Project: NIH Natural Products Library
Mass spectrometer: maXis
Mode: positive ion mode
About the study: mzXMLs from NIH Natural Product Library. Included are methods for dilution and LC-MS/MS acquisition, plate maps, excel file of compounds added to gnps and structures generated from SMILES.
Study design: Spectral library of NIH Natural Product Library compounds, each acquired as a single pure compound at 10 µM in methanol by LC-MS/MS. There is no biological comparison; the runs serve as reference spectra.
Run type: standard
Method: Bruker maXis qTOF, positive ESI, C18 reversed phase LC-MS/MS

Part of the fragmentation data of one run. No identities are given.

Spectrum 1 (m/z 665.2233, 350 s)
strong (>30%): 128.952 155.053 188.852 220.946 234.041 249.117 280.129 305.134 308.876 343.136 360.270 374.961 396.231 401.219 410.142 422.822 427.970 439.730 486.262 520.139 524.793 579.143 633.708 663.418
medium (5-30%): 423.926 599.093

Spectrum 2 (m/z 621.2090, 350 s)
strong (>30%): 129.052 133.066 135.009 144.930 178.905 226.944 240.956 242.957 289.155 300.376 305.131 314.801 334.108 352.155 354.165 368.274 371.167 422.258 443.159 537.369 537.398 538.408 578.329 580.317 592.176 597.248 617.851 619.401

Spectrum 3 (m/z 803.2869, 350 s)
strong (>30%): 537.393 538.396
medium (5-30%): 115.060 135.002 158.954 159.969 222.905 230.913 280.963 289.149 291.111 292.087 292.199 301.215 324.114 326.894 359.255 399.399 399.821 404.719 414.393 419.461 452.869 454.238 519.000 539.383 539.425 642.038

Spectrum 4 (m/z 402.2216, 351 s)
strong (>30%): 283.262 284.271
medium (5-30%): 225.166 226.854 245.833 267.217 282.828 283.685 290.056 299.980 315.165 382.981 393.455

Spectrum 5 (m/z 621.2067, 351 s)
strong (>30%): 168.932 185.107 199.101 242.967 412.180 488.481 489.176 537.383 538.378 618.361
medium (5-30%): 129.992 213.065 232.859 241.963 268.948 317.197 339.015 352.165 360.833 371.155 413.138 416.909 441.297 506.024 537.083 537.438 579.363 587.869

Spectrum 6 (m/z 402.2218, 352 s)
strong (>30%): 283.262
medium (5-30%): 95.089 102.090 187.064 189.021 217.002 233.740 277.892 283.132 284.198 284.268 285.263 304.884 358.146
weak (<5%): 215.880 286.127

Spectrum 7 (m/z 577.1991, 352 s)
strong (>30%): 175.002 233.068 235.089 240.093 240.887 280.886 288.911 292.950 301.194 311.080 319.238 327.221 333.882 339.869 340.894 357.151 363.223 366.896 371.165 378.155 378.859 403.966 411.142 437.059 544.804 557.344 561.712 574.458

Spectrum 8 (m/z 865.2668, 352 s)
strong (>30%): 295.128 537.392 538.410 674.708 727.266
medium (5-30%): 129.989 155.872 280.823 281.160 349.227 351.138 351.171 352.257 352.418 369.160 371.159 388.877 450.830 459.223 478.503 478.864 500.826 537.969 539.399 540.362 601.941 657.306 669.877

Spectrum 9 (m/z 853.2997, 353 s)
strong (>30%): 135.043 166.797 169.033 197.162 226.950 270.163 311.185 357.966 387.156 420.101 429.173 452.844 454.705 475.074 513.185 522.342 537.397 538.412 539.891 548.121 591.789 624.821 720.701 723.766 769.921 807.994 808.990 851.550

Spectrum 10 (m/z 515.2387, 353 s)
strong (>30%): 104.998 115.018 143.018 208.902
medium (5-30%): 119.017 119.080 131.085 158.966 161.031 205.102 230.922 252.069 268.005 299.201 302.872 313.074 319.822 323.158 343.235 350.877 376.987 383.831 401.199 415.265 429.820 446.223 465.171 471.303

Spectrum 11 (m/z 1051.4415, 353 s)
strong (>30%): 537.392 538.396
medium (5-30%): 273.181 370.201 412.908 535.267 539.397 540.402
weak (<5%): 123.942 332.238 337.705 369.210 407.908 420.876 447.889 490.299 504.856 507.099 520.625 525.700 536.783 587.782 603.872 615.124 635.392 805.857 807.830 998.868

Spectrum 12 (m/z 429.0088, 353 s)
strong (>30%): 174.114 207.042 237.051 258.067 282.057 286.077 295.063 296.061 297.038 311.291 312.054 325.068 328.083 329.069 341.053 353.058 354.075 357.054 387.104 388.107 389.163 390.100
medium (5-30%): 195.025 195.043 225.053 226.054 239.034 284.017

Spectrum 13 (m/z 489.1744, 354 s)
strong (>30%): 143.114 164.106 179.011 203.010 205.011 232.070 244.119 268.758 293.019 366.165 382.152 383.141 385.251 392.843 419.168 428.250 437.177 441.088 443.075 465.965
medium (5-30%): 385.450 418.104

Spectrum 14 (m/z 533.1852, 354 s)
strong (>30%): 130.092 132.984 139.100 144.021 226.923 232.931 298.932 321.932 350.907 354.225 369.206 425.770 432.233 483.138 487.562 495.186 523.927
medium (5-30%): 108.044 302.937 433.215

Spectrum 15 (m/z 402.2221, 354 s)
strong (>30%): 95.085 106.030 107.969 111.913 127.074 179.099 180.089 186.934 204.920 283.261 294.876 296.292 369.137
medium (5-30%): 251.062 258.078 284.258

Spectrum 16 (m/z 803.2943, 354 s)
strong (>30%): 537.390 801.490
medium (5-30%): 185.077 208.940 218.841 226.953 289.162 363.917 372.049 381.813 385.103 413.276 415.971 423.793 455.316 488.820 494.070 531.406 538.080 538.415 539.412 576.894 656.363 723.728 740.763 745.097 795.299 800.775

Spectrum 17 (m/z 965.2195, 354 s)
strong (>30%): 206.833 226.956 239.021 364.939 371.205 456.842 458.562 485.863 537.389 538.401 539.419 628.184 698.335 715.810 779.839 806.586
medium (5-30%): 275.106 424.895 453.314 457.089 478.151 482.207 538.444 567.302 713.628 749.472 769.745 877.167

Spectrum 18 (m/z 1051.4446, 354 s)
strong (>30%): 537.394 538.396
medium (5-30%): 478.652 515.353 539.403
weak (<5%): 286.949 292.863 369.218 372.230 400.124 409.119 441.092 443.901 477.216 485.850 487.360 490.771 491.111 497.012 500.742 511.447 531.099 537.088 538.528 777.290 876.019 940.012 941.025

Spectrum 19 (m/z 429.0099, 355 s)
strong (>30%): 145.102 157.102 162.032 177.062 178.059 197.076 221.041 225.062 239.077 256.162 269.046 297.036 297.067 299.043 301.056 310.305 311.045 313.069 325.076 327.110 329.060 341.082 358.855 371.087 371.158 387.108 397.123
medium (5-30%): 107.051

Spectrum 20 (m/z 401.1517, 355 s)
strong (>30%): 119.078 133.066 141.829 202.112 207.220 272.898 283.263 347.255 383.172
medium (5-30%): 142.076 172.134 174.069 210.184 236.120 239.265 253.915 255.236 284.272 296.282 311.294 315.869 343.136 350.214 399.185 399.220

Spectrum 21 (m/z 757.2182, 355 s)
strong (>30%): 155.063 157.167 173.046 224.907 240.195 247.878 258.137 279.933 330.878 357.150 371.157 372.170 454.294 473.142 477.868 523.130 537.380 538.408 539.383 554.819 556.621 575.562 605.864 649.097 661.477 672.286 712.364 753.947

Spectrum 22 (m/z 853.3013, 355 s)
strong (>30%): 171.114 240.958 255.109 268.057 285.838 337.094 338.118 339.184 371.163 384.873 398.417 407.165 454.867 486.811 507.140 537.395 537.485 538.397 540.391 540.789 581.786 631.636 636.156 650.716 663.768 670.126 684.723 775.239

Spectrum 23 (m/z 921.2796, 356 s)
strong (>30%): 407.183 537.393
medium (5-30%): 222.942 259.938 408.182 538.394 565.952 677.970 789.989 790.953
weak (<5%): 171.998 196.236 320.919 330.195 339.933 359.799 407.085 495.191 508.149 518.584 521.112 543.944 607.267 657.767 678.996 682.262 790.053 836.277

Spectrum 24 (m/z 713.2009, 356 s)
strong (>30%): 129.990 138.018 200.100 244.172 248.926 259.107 271.146 304.145 327.257 349.183 357.123 371.171 375.208 389.007 429.871 438.201 439.143 466.839 494.898 517.728 537.384 541.396 565.134 657.308 679.998 681.846 711.191 711.319

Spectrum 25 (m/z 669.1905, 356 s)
strong (>30%): 141.088 155.056 156.079 184.099 199.090 216.100 218.071 227.124 237.020 259.114 269.210 277.959 287.146 304.138 347.170 374.861 392.800 407.169 419.224 421.236 440.307 463.254 507.293 533.423 537.384 558.299 581.157 597.327

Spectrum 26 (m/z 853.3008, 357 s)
strong (>30%): 128.950 158.037 158.961 282.865 352.871 371.167 399.849 407.160 456.720 466.817 477.956 492.899 494.783 495.815 498.278 505.837 508.104 537.376 537.425 538.395 626.445 636.051 696.880 699.625 719.420 728.615 840.824 851.256

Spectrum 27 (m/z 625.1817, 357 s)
strong (>30%): 140.081 156.953 171.073 189.123 199.091 200.094 229.111 232.170 264.971 271.136 273.065 276.131 297.040 298.861 316.131 318.169 373.149 377.204 387.114 407.186 433.025 456.146 554.286 612.384 621.445 622.408 623.421 623.428

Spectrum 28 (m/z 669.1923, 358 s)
strong (>30%): 144.102 155.062 158.964 166.155 167.044 184.101 197.233 204.052 299.236 303.143 332.176 341.171 343.133 351.258 368.905 409.200 423.175 424.036 435.219 442.256 466.818 493.718 527.629 536.250 537.402 553.073 611.335 666.351

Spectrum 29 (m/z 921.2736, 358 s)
strong (>30%): 407.181 408.184 537.391 789.997
medium (5-30%): 176.999 213.098 226.950 237.017 238.964 287.827 302.824 342.938 369.154 385.169 400.853 406.110 407.230 451.952 456.133 523.946 538.405 539.425 627.857 677.953 678.974 706.085 720.329 791.058

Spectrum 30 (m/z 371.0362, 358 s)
strong (>30%): 152.035 190.895 272.051 283.267 284.269 324.326 325.316 345.212 368.439

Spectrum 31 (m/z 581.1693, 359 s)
strong (>30%): 111.044 127.035 141.054 151.146 155.067 174.053 183.103 186.092 199.089 209.023 216.090 227.121 229.102 232.082 244.776 257.064 257.134 271.162 331.177 344.897 357.153 377.915 397.945 427.480 467.991 509.266 565.465 579.321

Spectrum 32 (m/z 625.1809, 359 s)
strong (>30%): 105.069 177.054 199.088 200.089 207.948 220.148 233.090 236.974 240.958 287.145 294.097 306.130 343.103 353.017 371.152 391.216 393.112 492.236 536.853 538.417 540.391 586.288 615.366 621.440 622.010 622.352 622.421 623.654

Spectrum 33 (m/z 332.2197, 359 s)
strong (>30%): 177.033 186.937 240.265 315.109
medium (5-30%): 135.982 142.145 219.051 241.267 249.941 314.188
weak (<5%): 208.049

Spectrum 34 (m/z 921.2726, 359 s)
strong (>30%): 123.942 155.002 165.946 187.070 189.879 237.167 250.916 341.917 350.955 357.164 369.983 407.192 425.179 431.849 500.417 505.931 516.306 537.396 537.609 538.395 538.414 539.429 553.334 565.965 668.735 677.983 807.995 877.817

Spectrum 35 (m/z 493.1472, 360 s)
strong (>30%): 111.043 170.038 186.985 193.048 212.987 220.922 226.995 234.197 237.992 261.120 261.821 272.984 273.862 287.334 358.139 366.142 366.980 371.136 379.945 384.146 387.151 405.167 409.159 413.138 419.173 421.154 437.196 491.192

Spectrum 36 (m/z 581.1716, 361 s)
strong (>30%): 112.048 124.996 126.062 132.099 141.057 177.017 182.931 183.103 224.948 231.140 232.085 240.958 243.961 340.909 357.153 409.139 410.170 412.705 483.247 487.149 495.084
medium (5-30%): 281.856 301.927 310.782 469.896 527.134 537.440

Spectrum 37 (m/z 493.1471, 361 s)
strong (>30%): 107.027 111.044 142.066 157.063 171.067 188.062 196.979 200.996 207.974 211.957 227.120 229.000 236.992 239.086 243.129 254.991 271.146 325.007 351.187 357.151 365.162 365.263 402.284 427.155 439.192 442.866 446.135 466.486

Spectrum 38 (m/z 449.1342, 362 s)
strong (>30%): 111.046 112.050 149.920 156.081 158.107 199.099 217.149 219.065 236.062 237.992 240.991 241.960 273.008 291.010 308.324 316.127 323.226 337.168 365.149 371.174 383.121 405.172 421.130 424.178 425.836 426.136 430.209 447.240

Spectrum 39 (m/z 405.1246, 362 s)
strong (>30%): 98.066 133.067 135.043 199.096 233.114 249.130 283.266 285.256 285.280 291.016 293.118 293.142 295.067 295.970 307.025 323.223 369.134 390.945
medium (5-30%): 306.729 323.309

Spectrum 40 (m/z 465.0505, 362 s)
strong (>30%): 105.065 133.063 192.038 236.989 237.995 241.988 269.983 274.067 291.016 295.026 305.180 309.030 367.087 376.165 383.114 385.158 405.292 417.164 419.182 437.184 445.282 462.176 463.177 463.260
medium (5-30%): 336.141 404.179 409.220 412.205

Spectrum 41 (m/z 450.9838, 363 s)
strong (>30%): 107.965 110.953 171.067 193.040 203.004 208.083 216.088 220.074 258.982 290.083 293.029 308.907 310.052 337.163 351.138 352.086 355.072 366.161 370.147 371.171 377.049 383.078 387.136 404.202 405.150 423.182 426.221 449.287

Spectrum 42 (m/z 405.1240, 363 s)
strong (>30%): 131.085 133.063 141.062 159.122 176.112 181.022 227.034 241.106 257.990 283.261 284.272 302.134 328.176 331.671 333.166 357.085 387.175 393.992 401.175
medium (5-30%): 186.067

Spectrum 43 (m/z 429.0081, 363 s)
strong (>30%): 104.045 143.083 158.961 163.037 221.052 224.215 225.047 253.069 267.041 297.068 301.066 323.058 326.073 328.095 337.964 340.061 353.078 354.075 354.168 357.066 369.133 372.087 375.096 387.109 388.104 389.106 389.187 401.159

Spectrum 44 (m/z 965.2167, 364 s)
strong (>30%): 371.159 451.132 451.206 452.149 458.775 537.387 538.392 539.387
medium (5-30%): 135.002 156.128 191.073 324.921 355.170 357.130 376.890 404.947 409.094 447.220 456.153 578.051 599.336 619.113 702.987 719.350 735.145 759.316 763.336 805.462

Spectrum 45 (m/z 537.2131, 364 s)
strong (>30%): 127.031 133.061 156.073 162.917 168.815 178.101 180.982 244.128 244.156 263.825 338.832 369.205 371.165 371.194 387.128 404.358 408.205 411.917 426.287 473.206 478.350 487.997
medium (5-30%): 305.878 365.924 380.208 416.226 421.517 533.702

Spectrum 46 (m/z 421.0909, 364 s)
strong (>30%): 109.072 119.063 123.074 146.954 146.976 149.067 159.942 201.049 221.055 221.244 242.880 321.142 349.120 355.143 381.102 414.915 419.277

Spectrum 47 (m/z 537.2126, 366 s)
strong (>30%): 109.091 121.010 151.140 158.961 165.017 184.109 188.059 215.083 218.012 239.024 256.283 261.148 276.100 286.188 304.939 316.067 326.875 338.162 369.194 370.212 371.150 389.187 412.167 456.119 475.234 479.104 523.480 534.052

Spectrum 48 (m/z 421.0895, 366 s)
strong (>30%): 146.983 221.053 321.151 322.146 332.197 349.115 383.160 419.175 419.277
medium (5-30%): 120.964 141.090 146.961 149.075 150.818 186.086 191.164 205.230 206.991 221.141 240.982 255.000 310.827 313.200 335.178 373.151 392.180 396.144

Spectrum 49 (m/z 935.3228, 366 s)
strong (>30%): 421.229
medium (5-30%): 146.983 169.115 203.038 221.047 222.053 283.165 306.798 311.231 321.136 323.147 335.153 371.150 396.041 418.426 419.181 420.182 422.098 422.232 423.239 424.248 438.125 538.375 538.431 705.337 729.323 812.378 852.741

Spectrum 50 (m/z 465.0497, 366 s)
strong (>30%): 161.025 164.961 206.035 226.015 233.068 280.943 283.028 288.036 301.975 357.228 365.139 379.088 380.123 383.153 384.167 388.088 401.163 419.171 420.186 438.199 442.196 463.266 463.314 463.348
medium (5-30%): 189.035 308.879 366.149 390.185

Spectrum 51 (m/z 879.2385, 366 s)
strong (>30%): 365.134
medium (5-30%): 107.969 188.075 200.953 222.112 232.740 234.946 253.268 317.193 366.137 367.132 371.149 371.201 385.177 423.231 483.111 537.386 538.391 539.375 539.404 540.416 559.253 662.792 705.310 706.828 707.474 849.350 862.796
